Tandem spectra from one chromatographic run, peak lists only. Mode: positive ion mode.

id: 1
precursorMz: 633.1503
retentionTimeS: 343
Mz: [223.063, 235.156, 283.053, 335.218, 338.276, 355.081, 356.071, 357.070, 371.112, 372.104, 373.103, 373.275, 376.186, 429.257, 430.089, 447.122, 465.403, 558.297, 588.965, 613.452, 615.472, 616.458, 629.382, 630.081, 630.241, 631.394, 631.443, 633.151]
y: [46, 29, 27, 41, 33, 64, 45, 143, 31, 70, 59, 26, 29, 31, 32, 38, 53, 33, 42, 33, 28, 36, 36, 33, 58, 29, 79, 1000]

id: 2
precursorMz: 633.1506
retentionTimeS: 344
Mz: [143.953, 165.128, 183.065, 184.096, 223.066, 225.063, 227.040, 240.247, 268.994, 279.233, 299.060, 332.115, 337.167, 344.096, 353.232, 355.067, 356.074, 356.279, 357.063, 373.094, 446.125, 476.327, 477.293, 569.336, 616.474, 630.492, 631.457, 633.152]
y: [29, 34, 33, 49, 85, 38, 54, 31, 32, 64, 52, 42, 37, 40, 29, 115, 61, 41, 125, 58, 40, 29, 41, 35, 35, 84, 111, 1000]

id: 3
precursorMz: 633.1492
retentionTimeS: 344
Mz: [221.000, 223.066, 237.149, 273.144, 305.252, 329.239, 331.106, 333.100, 333.263, 353.240, 356.072, 357.066, 373.102, 439.230, 475.342, 485.840, 517.330, 591.408, 595.392, 595.466, 615.459, 629.245, 629.434, 630.239, 630.442, 631.259, 631.444, 633.157]
y: [69, 119, 65, 62, 59, 59, 330, 92, 70, 60, 87, 201, 127, 60, 114, 59, 59, 59, 87, 59, 166, 64, 69, 333, 141, 80, 275, 1000]

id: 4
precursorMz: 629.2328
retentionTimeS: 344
Mz: [167.057, 179.031, 223.063, 224.065, 225.040, 259.151, 281.049, 299.067, 299.111, 305.242, 331.103, 332.105, 343.107, 355.071, 357.066, 371.105, 372.104, 373.097, 393.195, 429.079, 432.158, 447.132, 519.398, 577.122, 609.532, 615.460, 627.464, 629.236]
y: [61, 58, 171, 125, 76, 62, 90, 85, 59, 67, 1000, 218, 349, 224, 91, 322, 111, 61, 72, 119, 58, 62, 84, 58, 58, 67, 120, 746]

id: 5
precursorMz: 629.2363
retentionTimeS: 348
Mz: [195.097, 197.090, 241.037, 269.231, 270.206, 283.100, 309.108, 331.101, 331.172, 332.106, 337.146, 343.096, 349.152, 373.088, 374.188, 395.201, 410.307, 472.262, 488.280, 545.227, 568.837, 579.440, 590.368, 593.419, 615.452, 626.405, 627.423, 629.242]
y: [120, 65, 55, 64, 76, 69, 59, 1000, 55, 191, 57, 294, 57, 62, 64, 57, 60, 83, 81, 57, 76, 62, 64, 79, 96, 67, 95, 146]

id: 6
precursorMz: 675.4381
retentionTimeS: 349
Mz: [114.069, 156.944, 166.011, 251.056, 288.196, 298.125, 320.072, 352.162, 357.196, 359.221, 361.230, 362.245, 379.261, 389.252, 446.106, 467.331, 557.332, 615.455, 631.248, 637.441, 639.298, 639.457, 640.459, 641.459, 642.504, 656.215, 672.490, 673.370]
y: [82, 89, 79, 132, 129, 82, 82, 82, 95, 111, 255, 76, 100, 100, 95, 84, 79, 103, 79, 161, 84, 1000, 439, 263, 82, 87, 113, 121]

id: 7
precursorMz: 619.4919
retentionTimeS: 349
Mz: [267.938, 337.232, 338.235, 339.250, 393.968, 455.984, 477.992, 540.004, 558.021, 616.465, 617.475, 619.488]
y: [11, 72, 11, 81, 17, 15, 19, 56, 22, 37, 1000, 286]

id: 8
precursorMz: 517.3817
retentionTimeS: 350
Mz: [175.144, 177.998, 179.151, 207.032, 223.162, 239.158, 247.165, 265.175, 293.180, 293.201, 295.232, 355.079, 372.268, 373.312, 375.244, 391.730, 429.386, 459.661, 469.385, 473.370, 481.320, 489.349, 500.481, 501.402, 503.403, 515.331, 515.370, 517.383]
y: [31, 34, 49, 30, 43, 49, 79, 29, 29, 30, 30, 36, 31, 30, 35, 35, 75, 36, 39, 43, 33, 32, 33, 36, 124, 37, 39, 1000]

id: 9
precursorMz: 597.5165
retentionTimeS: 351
Mz: [121.099, 123.113, 139.109, 175.146, 185.115, 203.124, 263.244, 279.231, 281.247, 297.238, 299.263, 375.355, 389.373, 391.352, 405.379, 406.382, 435.348, 463.379, 559.472, 560.472, 561.488, 562.501, 577.481, 578.489, 579.497, 580.508, 594.472, 595.434]
y: [198, 226, 338, 296, 216, 195, 246, 481, 424, 180, 366, 246, 173, 185, 474, 241, 489, 243, 872, 311, 1000, 183, 840, 394, 549, 409, 221, 441]

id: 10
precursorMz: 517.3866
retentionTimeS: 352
Mz: [117.957, 147.038, 158.020, 180.922, 195.104, 237.079, 239.165, 241.194, 266.180, 269.135, 277.209, 281.301, 293.128, 307.108, 325.109, 327.233, 345.172, 349.315, 379.284, 403.387, 405.323, 444.686, 477.376, 483.321, 502.433, 502.579, 503.407, 517.386]
y: [29, 35, 42, 28, 57, 49, 70, 39, 40, 24, 53, 28, 37, 62, 40, 32, 26, 25, 36, 32, 33, 34, 36, 47, 32, 49, 45, 1000]

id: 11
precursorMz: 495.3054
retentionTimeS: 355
Mz: [123.045, 136.054, 137.125, 163.033, 174.874, 191.040, 193.977, 195.167, 210.032, 256.818, 265.145, 284.809, 316.796, 327.225, 361.781, 378.738, 382.140, 386.980, 421.020, 433.397, 455.085, 457.410, 477.456, 478.998, 489.810, 493.323, 493.404, 495.300]
y: [74, 99, 72, 52, 76, 72, 67, 74, 61, 81, 70, 144, 54, 90, 58, 72, 52, 74, 52, 58, 54, 54, 58, 87, 61, 63, 87, 1000]

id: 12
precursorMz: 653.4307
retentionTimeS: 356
Mz: [211.176, 213.159, 229.041, 232.055, 247.193, 281.247, 287.079, 297.250, 301.095, 317.275, 357.346, 371.173, 373.186, 374.194, 375.196, 377.181, 389.197, 391.200, 392.213, 393.198, 463.306, 481.268, 587.405, 615.456, 619.421, 651.410, 651.516, 653.429]
y: [92, 56, 45, 43, 43, 106, 41, 69, 45, 83, 45, 133, 231, 88, 64, 41, 41, 1000, 108, 130, 65, 45, 47, 84, 118, 134, 56, 288]

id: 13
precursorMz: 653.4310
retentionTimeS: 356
Mz: [153.127, 158.995, 170.995, 280.277, 281.239, 298.245, 301.094, 325.168, 329.119, 373.184, 374.198, 375.175, 389.184, 391.198, 392.197, 393.191, 407.185, 470.095, 545.377, 546.769, 559.483, 577.482, 610.392, 612.421, 617.419, 619.447, 621.462, 651.410]
y: [67, 67, 65, 70, 141, 65, 85, 67, 70, 295, 165, 106, 117, 1000, 215, 399, 67, 74, 70, 69, 78, 93, 72, 82, 70, 171, 67, 228]

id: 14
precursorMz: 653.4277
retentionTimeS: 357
Mz: [123.118, 125.140, 237.190, 253.147, 263.233, 281.250, 299.254, 301.091, 350.177, 371.168, 372.176, 373.185, 375.190, 376.183, 389.179, 391.198, 392.204, 393.196, 395.192, 485.018, 552.323, 610.401, 619.444, 621.435, 651.403, 651.456, 651.576, 653.425]
y: [69, 76, 76, 79, 88, 104, 195, 62, 93, 158, 93, 276, 139, 65, 319, 1000, 248, 410, 190, 67, 69, 63, 190, 187, 113, 85, 81, 551]

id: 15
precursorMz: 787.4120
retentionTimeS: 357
Mz: [162.905, 263.028, 327.201, 337.234, 339.252, 511.146, 515.268, 552.320, 616.399, 616.457, 617.488, 618.483, 619.422, 619.493, 620.495, 621.498, 624.376, 631.426, 647.496, 664.451, 698.394, 739.430, 743.222, 755.370, 784.414, 784.522, 784.578, 785.520]
y: [34, 32, 36, 34, 128, 36, 33, 36, 38, 34, 134, 123, 88, 1000, 320, 66, 31, 31, 33, 63, 35, 29, 36, 31, 40, 35, 31, 33]

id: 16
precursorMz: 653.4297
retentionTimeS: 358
Mz: [97.098, 169.037, 189.007, 204.023, 240.108, 253.035, 279.227, 281.248, 299.261, 303.095, 338.339, 339.186, 349.137, 371.177, 373.184, 374.188, 375.186, 391.199, 392.196, 393.198, 394.197, 487.768, 550.932, 619.440, 621.454, 622.461, 651.451, 653.423]
y: [81, 79, 92, 90, 74, 70, 101, 92, 125, 83, 72, 105, 74, 233, 339, 137, 81, 1000, 235, 227, 172, 88, 79, 236, 128, 119, 121, 735]

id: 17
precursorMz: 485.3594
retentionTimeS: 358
Mz: [247.258, 256.819, 307.926, 327.320, 365.203, 373.229, 383.371, 411.966, 416.704, 433.248, 439.403, 483.334, 483.387, 483.475, 485.360]
y: [58, 56, 65, 59, 26, 42, 65, 33, 42, 59, 32, 53, 39, 39, 1000]

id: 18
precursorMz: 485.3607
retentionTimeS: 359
Mz: [82.944, 123.113, 132.989, 151.125, 205.882, 206.898, 215.089, 264.841, 269.136, 269.956, 322.972, 324.121, 326.289, 376.307, 468.359, 482.423, 483.351, 485.361]
y: [32, 32, 37, 36, 30, 57, 29, 36, 42, 23, 28, 33, 99, 30, 21, 27, 51, 1000]

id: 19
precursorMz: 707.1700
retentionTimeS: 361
Mz: [224.053, 225.045, 282.055, 287.005, 299.084, 341.017, 355.069, 356.073, 358.078, 361.236, 362.231, 371.101, 372.102, 373.107, 394.718, 429.096, 430.088, 431.076, 433.101, 447.121, 489.391, 599.373, 645.440, 646.424, 670.184, 674.406, 705.469, 707.171]
y: [22, 46, 26, 31, 26, 23, 50, 29, 27, 30, 18, 36, 29, 46, 20, 30, 25, 31, 21, 26, 19, 21, 22, 26, 23, 19, 19, 1000]

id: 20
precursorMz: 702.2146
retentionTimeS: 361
Mz: [140.066, 207.036, 223.059, 224.063, 266.999, 281.055, 285.010, 291.074, 297.076, 299.062, 300.063, 341.020, 355.070, 356.068, 357.069, 359.026, 360.038, 371.100, 372.098, 373.101, 374.106, 429.093, 431.082, 445.122, 619.730, 642.473, 663.469, 664.455]
y: [67, 67, 107, 85, 123, 128, 82, 68, 155, 376, 91, 100, 1000, 286, 170, 123, 107, 419, 193, 183, 103, 288, 87, 313, 70, 82, 389, 213]

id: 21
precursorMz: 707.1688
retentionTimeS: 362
Mz: [192.978, 209.009, 223.064, 282.051, 298.086, 299.067, 317.052, 341.021, 342.037, 343.013, 355.068, 356.066, 357.075, 359.031, 363.023, 372.118, 373.095, 389.002, 429.083, 431.084, 432.076, 447.114, 559.514, 641.471, 647.447, 705.456, 705.508, 707.168]
y: [18, 15, 68, 18, 25, 15, 15, 17, 15, 16, 47, 21, 35, 19, 22, 26, 42, 18, 17, 33, 15, 23, 17, 56, 20, 17, 17, 1000]

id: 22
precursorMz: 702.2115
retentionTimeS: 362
Mz: [223.062, 224.063, 225.045, 267.003, 281.051, 282.047, 283.048, 285.008, 297.086, 298.087, 299.061, 303.913, 341.023, 355.071, 356.071, 357.068, 371.103, 372.104, 373.099, 429.090, 430.089, 431.089, 445.120, 446.123, 559.522, 663.450, 664.452, 665.474]
y: [408, 188, 106, 195, 239, 157, 148, 164, 477, 106, 228, 115, 235, 861, 251, 279, 1000, 284, 174, 594, 183, 230, 622, 207, 277, 559, 122, 143]

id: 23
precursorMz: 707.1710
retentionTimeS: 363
Mz: [80.949, 200.861, 207.034, 225.055, 262.833, 297.086, 298.085, 300.062, 356.067, 357.068, 362.018, 371.098, 372.107, 395.345, 412.972, 430.086, 431.092, 445.141, 448.121, 591.363, 619.484, 642.468, 643.397, 645.432, 648.403, 674.336, 704.156, 707.170]
y: [27, 26, 27, 42, 31, 52, 31, 41, 42, 28, 38, 93, 31, 33, 32, 54, 63, 31, 35, 27, 35, 31, 27, 36, 27, 27, 28, 1000]

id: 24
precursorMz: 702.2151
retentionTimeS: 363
Mz: [223.067, 266.997, 281.049, 285.009, 297.082, 299.053, 299.071, 300.061, 301.061, 319.084, 355.070, 356.068, 359.027, 371.102, 372.074, 372.097, 373.095, 429.090, 430.081, 431.090, 445.124, 447.123, 467.121, 559.520, 643.433, 663.452, 664.459, 697.491]
y: [417, 151, 217, 118, 177, 120, 123, 187, 118, 110, 642, 233, 368, 1000, 174, 146, 220, 243, 143, 148, 404, 220, 115, 120, 120, 361, 192, 113]

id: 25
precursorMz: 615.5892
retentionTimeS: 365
Mz: [207.072, 223.930, 251.230, 251.946, 261.215, 269.872, 280.237, 315.112, 319.241, 323.192, 333.142, 335.157, 335.216, 337.277, 338.245, 339.250, 339.763, 341.207, 343.224, 361.017, 386.952, 447.945, 559.515, 594.247, 596.503, 597.445, 612.389, 613.437]
y: [116, 150, 150, 197, 176, 116, 137, 133, 137, 124, 193, 163, 266, 124, 116, 1000, 133, 206, 116, 124, 120, 163, 378, 120, 116, 120, 142, 434]

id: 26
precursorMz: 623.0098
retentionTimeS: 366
Mz: [229.927, 269.937, 290.923, 290.947, 339.248, 340.251, 352.942, 393.969, 415.971, 475.995, 477.985, 478.022, 478.965, 540.003, 558.017, 619.493, 620.496, 621.449, 621.500]
y: [61, 94, 57, 51, 378, 77, 53, 84, 146, 103, 125, 61, 72, 335, 135, 1000, 804, 314, 225]

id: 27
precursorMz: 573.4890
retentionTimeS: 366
Mz: [119.978, 151.149, 176.150, 201.162, 201.957, 203.184, 235.164, 237.189, 243.212, 263.195, 263.241, 278.217, 279.233, 319.232, 329.237, 345.763, 435.345, 457.360, 499.059, 535.002, 540.453, 559.470, 560.688, 570.575, 571.387, 571.448, 571.603, 573.487]
y: [150, 150, 118, 144, 109, 128, 112, 112, 134, 121, 141, 144, 198, 185, 112, 121, 185, 115, 137, 112, 115, 367, 118, 182, 243, 236, 131, 1000]

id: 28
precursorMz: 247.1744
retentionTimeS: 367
Mz: [80.947, 83.059, 118.965, 124.086, 125.085, 148.084, 171.047, 203.985, 206.142, 232.853]
y: [79, 41, 46, 1000, 116, 55, 48, 29, 43, 23]

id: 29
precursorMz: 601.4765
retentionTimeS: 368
Mz: [162.990, 191.908, 211.020, 231.172, 233.112, 259.237, 263.235, 281.250, 283.264, 317.261, 318.124, 320.232, 332.824, 348.925, 350.221, 377.204, 438.088, 456.381, 480.991, 484.347, 503.051, 503.305, 507.265, 547.374, 557.997, 599.410, 599.462, 601.479]
y: [95, 122, 95, 93, 87, 85, 77, 98, 182, 130, 87, 69, 79, 90, 77, 74, 111, 77, 87, 69, 74, 79, 74, 122, 82, 71, 1000, 897]

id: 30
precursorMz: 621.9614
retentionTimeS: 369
Mz: [243.947, 269.934, 288.931, 289.954, 331.953, 339.250, 340.254, 343.237, 351.962, 352.955, 353.982, 354.955, 391.969, 393.966, 415.968, 455.988, 475.986, 477.996, 478.985, 540.005, 541.001, 558.014, 618.505, 619.489, 620.409]
y: [44, 67, 85, 41, 61, 324, 69, 57, 53, 52, 39, 56, 51, 63, 68, 42, 99, 169, 41, 264, 45, 127, 56, 1000, 50]

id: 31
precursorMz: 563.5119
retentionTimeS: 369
Mz: [80.949, 117.064, 162.803, 176.073, 218.919, 237.187, 261.142, 276.137, 278.239, 282.280, 288.235, 309.328, 318.212, 321.273, 321.961, 327.332, 343.213, 417.376, 475.351, 525.457, 526.482, 527.488, 560.412, 560.526, 560.593, 561.443, 561.487, 561.521]
y: [85, 74, 64, 93, 74, 109, 76, 78, 72, 89, 78, 122, 70, 134, 66, 83, 91, 64, 93, 91, 93, 99, 74, 1000, 89, 70, 440, 217]

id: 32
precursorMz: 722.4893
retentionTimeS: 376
Mz: [80.947, 157.001, 196.871, 256.052, 308.080, 344.766, 384.146, 419.745, 458.243, 495.273, 551.326, 552.290, 552.331, 557.886, 572.704, 602.440, 607.392, 608.427, 663.456, 664.455, 665.470, 675.089, 685.353, 685.440, 686.440, 687.432, 703.442, 719.539]
y: [31, 25, 24, 24, 28, 27, 26, 27, 24, 34, 90, 24, 42, 27, 27, 37, 103, 30, 339, 93, 33, 27, 49, 1000, 225, 29, 44, 38]

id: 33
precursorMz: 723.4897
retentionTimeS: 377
Mz: [80.948, 123.117, 185.984, 325.207, 328.002, 352.963, 423.120, 453.912, 495.965, 551.332, 552.321, 552.346, 555.348, 561.321, 607.395, 608.388, 609.417, 663.453, 664.459, 665.492, 685.336, 685.370, 685.435, 685.677, 686.440, 687.445, 703.454, 704.447]
y: [29, 20, 18, 16, 14, 18, 32, 18, 15, 71, 27, 30, 15, 16, 87, 29, 18, 232, 64, 16, 30, 29, 1000, 18, 514, 50, 17, 22]

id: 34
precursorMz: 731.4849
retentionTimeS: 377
Mz: [155.979, 235.018, 257.081, 303.268, 313.905, 315.006, 318.995, 330.849, 388.245, 390.880, 402.673, 409.206, 421.024, 477.140, 519.008, 541.175, 541.693, 563.426, 575.818, 648.372, 664.795, 685.430, 686.447, 687.327, 687.445, 688.436, 689.318, 729.009]
y: [87, 118, 104, 104, 111, 94, 115, 111, 97, 104, 87, 97, 87, 108, 108, 90, 97, 90, 104, 108, 90, 108, 524, 115, 1000, 177, 111, 118]

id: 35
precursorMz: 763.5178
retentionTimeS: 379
Mz: [101.070, 200.862, 241.070, 256.118, 266.852, 283.923, 290.903, 316.770, 321.042, 344.810, 373.273, 452.814, 465.881, 531.248, 531.343, 549.196, 559.366, 573.279, 594.945, 595.987, 598.424, 599.472, 603.485, 648.472, 723.001, 725.388, 727.428, 761.535]
y: [1000, 112, 104, 79, 82, 84, 76, 76, 79, 104, 87, 76, 128, 101, 87, 84, 109, 82, 79, 90, 87, 125, 131, 82, 82, 79, 131, 106]

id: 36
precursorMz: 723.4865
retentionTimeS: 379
Mz: [223.889, 242.846, 251.011, 274.137, 283.834, 495.267, 551.278, 551.326, 574.323, 581.218, 607.395, 608.391, 625.368, 655.961, 663.462, 664.459, 665.455, 666.233, 666.459, 670.552, 685.338, 685.434, 686.442, 687.438, 687.534, 703.446, 720.346, 721.455]
y: [14, 11, 11, 11, 15, 19, 11, 26, 11, 12, 52, 38, 11, 12, 127, 81, 13, 19, 14, 13, 15, 1000, 295, 38, 20, 15, 16, 17]

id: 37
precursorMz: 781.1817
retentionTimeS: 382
Mz: [107.967, 122.096, 243.083, 267.998, 299.051, 306.819, 320.872, 356.066, 357.060, 371.093, 373.095, 374.806, 407.035, 446.115, 450.777, 464.147, 522.108, 545.232, 548.774, 568.594, 602.422, 613.406, 616.866, 625.415, 626.449, 650.742, 663.444, 781.191]
y: [73, 71, 96, 76, 158, 87, 78, 107, 73, 89, 118, 80, 76, 73, 102, 85, 78, 69, 131, 73, 73, 69, 82, 163, 98, 87, 158, 1000]

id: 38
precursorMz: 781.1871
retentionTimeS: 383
Mz: [223.058, 256.827, 282.054, 299.060, 343.013, 355.072, 357.004, 357.071, 371.099, 372.093, 373.100, 374.104, 417.041, 445.117, 485.933, 495.296, 504.118, 506.104, 542.991, 556.964, 566.731, 615.469, 617.469, 626.421, 681.631, 745.001, 766.583, 781.190]
y: [44, 23, 32, 34, 41, 40, 23, 66, 78, 55, 28, 62, 42, 24, 23, 29, 25, 23, 23, 22, 28, 26, 26, 26, 25, 23, 25, 1000]

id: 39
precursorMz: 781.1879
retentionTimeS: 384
Mz: [209.114, 269.999, 281.047, 297.081, 299.064, 300.067, 302.057, 321.249, 355.071, 356.075, 357.070, 371.096, 372.121, 373.096, 375.106, 388.196, 429.091, 430.090, 431.097, 445.116, 447.113, 504.099, 505.119, 542.212, 620.444, 663.464, 777.236, 781.190]
y: [25, 36, 33, 31, 25, 29, 23, 21, 112, 26, 78, 53, 21, 34, 24, 24, 26, 24, 25, 31, 25, 48, 22, 21, 24, 33, 25, 1000]

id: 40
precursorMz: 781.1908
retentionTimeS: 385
Mz: [207.039, 213.898, 224.061, 281.047, 281.206, 298.085, 299.069, 301.052, 342.019, 355.063, 356.071, 358.062, 359.032, 371.095, 372.100, 373.096, 430.094, 431.092, 447.122, 448.123, 504.124, 505.118, 521.146, 552.083, 663.461, 706.379, 754.280, 781.187]
y: [25, 25, 32, 25, 30, 56, 39, 54, 25, 51, 39, 28, 31, 57, 78, 37, 29, 39, 30, 44, 42, 41, 35, 25, 27, 36, 25, 1000]

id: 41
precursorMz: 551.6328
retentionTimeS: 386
Mz: [80.949, 82.946, 109.097, 167.925, 175.002, 187.147, 190.907, 195.176, 197.926, 211.090, 214.995, 223.242, 236.005, 240.203, 244.938, 272.229, 280.094, 298.275, 298.352, 335.867, 353.264, 381.186, 489.423, 513.386, 518.483, 549.348, 549.449, 551.626]
y: [163, 151, 108, 163, 127, 112, 135, 159, 116, 119, 112, 135, 139, 112, 116, 108, 123, 155, 239, 112, 116, 131, 108, 108, 183, 195, 243, 1000]

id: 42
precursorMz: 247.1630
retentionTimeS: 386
Mz: [80.947, 90.972, 123.118, 123.845, 123.951, 124.086, 129.939, 148.090, 153.058, 181.974, 189.118, 224.869, 240.881, 247.163]
y: [216, 59, 102, 130, 47, 1000, 88, 126, 102, 76, 78, 50, 50, 163]

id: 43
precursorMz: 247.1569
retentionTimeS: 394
Mz: [80.949, 102.955, 116.972, 124.086, 125.080, 164.972, 188.923, 189.115, 206.142, 221.946, 230.142]
y: [115, 45, 52, 1000, 74, 86, 32, 54, 144, 52, 58]

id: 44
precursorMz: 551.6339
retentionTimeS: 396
Mz: [96.922, 175.031, 184.879, 191.036, 216.924, 248.867, 296.291, 299.323, 301.113, 302.813, 342.774, 351.994, 369.802, 385.182, 387.213, 429.293, 445.013, 460.254, 461.978, 489.168, 513.365, 514.148, 518.449, 534.090, 534.417, 548.434, 549.615, 551.635]
y: [92, 155, 135, 203, 106, 174, 130, 116, 213, 164, 126, 169, 164, 130, 116, 111, 135, 121, 237, 116, 140, 135, 121, 106, 140, 135, 121, 1000]

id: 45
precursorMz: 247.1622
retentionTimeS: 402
Mz: [80.942, 80.955, 107.965, 124.085, 125.059, 125.089, 148.082, 166.114, 188.026, 189.110, 206.144, 235.897]
y: [44, 26, 39, 1000, 25, 184, 33, 39, 33, 69, 123, 62]

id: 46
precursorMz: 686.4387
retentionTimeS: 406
Mz: [146.912, 225.017, 311.011, 323.122, 345.815, 348.788, 351.243, 351.787, 372.748, 394.152, 401.228, 412.837, 417.201, 435.143, 480.823, 515.750, 517.061, 524.038, 553.696, 559.519, 602.516, 625.438, 641.482, 650.248, 651.223, 683.435, 684.464, 686.433]
y: [76, 127, 73, 114, 123, 127, 85, 66, 89, 79, 66, 76, 98, 73, 104, 70, 76, 73, 73, 73, 92, 95, 82, 101, 66, 158, 114, 1000]

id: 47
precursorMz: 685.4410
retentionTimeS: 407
Mz: [80.944, 82.943, 121.016, 132.987, 176.066, 188.914, 189.050, 216.927, 321.197, 341.927, 342.781, 363.835, 371.942, 392.891, 394.024, 439.004, 503.003, 517.417, 519.779, 522.211, 565.092, 566.675, 571.025, 645.429, 671.204, 682.326, 683.108, 685.437]
y: [94, 54, 75, 75, 71, 52, 63, 65, 56, 54, 81, 56, 52, 60, 88, 48, 63, 81, 48, 48, 73, 69, 54, 52, 81, 54, 48, 1000]

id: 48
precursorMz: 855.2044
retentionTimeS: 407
Mz: [223.064, 225.061, 267.000, 274.003, 285.006, 297.089, 299.059, 301.063, 337.282, 339.851, 355.074, 356.070, 357.069, 371.075, 372.104, 373.102, 386.286, 416.034, 447.130, 448.102, 449.115, 477.777, 518.899, 523.006, 651.737, 745.496, 851.241, 855.208]
y: [73, 45, 63, 46, 74, 95, 123, 45, 45, 45, 237, 92, 53, 75, 114, 144, 51, 72, 78, 69, 46, 59, 51, 58, 45, 48, 54, 1000]

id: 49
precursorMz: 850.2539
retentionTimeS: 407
Mz: [139.995, 216.098, 223.063, 226.948, 281.050, 297.079, 301.131, 341.022, 344.009, 355.070, 356.071, 358.827, 359.036, 360.030, 371.063, 371.100, 372.097, 373.103, 407.724, 429.086, 430.094, 436.846, 445.127, 446.122, 503.110, 505.110, 625.413, 850.255]
y: [138, 120, 590, 138, 272, 512, 138, 212, 124, 1000, 360, 145, 156, 141, 141, 986, 459, 163, 124, 427, 300, 152, 322, 251, 159, 177, 201, 177]

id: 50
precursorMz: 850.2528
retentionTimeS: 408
Mz: [268.100, 281.050, 283.055, 285.014, 297.080, 299.058, 300.060, 338.981, 355.068, 356.073, 357.070, 359.020, 371.099, 372.106, 373.092, 374.086, 399.004, 415.030, 428.790, 429.083, 430.089, 431.089, 432.094, 445.121, 446.119, 470.761, 579.683, 847.635]
y: [157, 390, 150, 177, 181, 224, 142, 154, 421, 260, 500, 378, 1000, 842, 217, 142, 181, 161, 138, 189, 260, 224, 157, 220, 224, 142, 142, 154]

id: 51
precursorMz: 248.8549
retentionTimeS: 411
Mz: [80.951, 82.941, 96.080, 107.061, 124.059, 124.086, 126.091, 148.080, 165.114, 180.000, 180.870, 189.109, 190.896, 191.983, 206.140, 220.069, 247.106, 247.168]
y: [65, 64, 80, 120, 87, 1000, 47, 84, 71, 53, 36, 62, 44, 29, 42, 93, 49, 105]

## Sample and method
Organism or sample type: Homo sapiens
Mass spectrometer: maXis
Project: DrugMetabolism
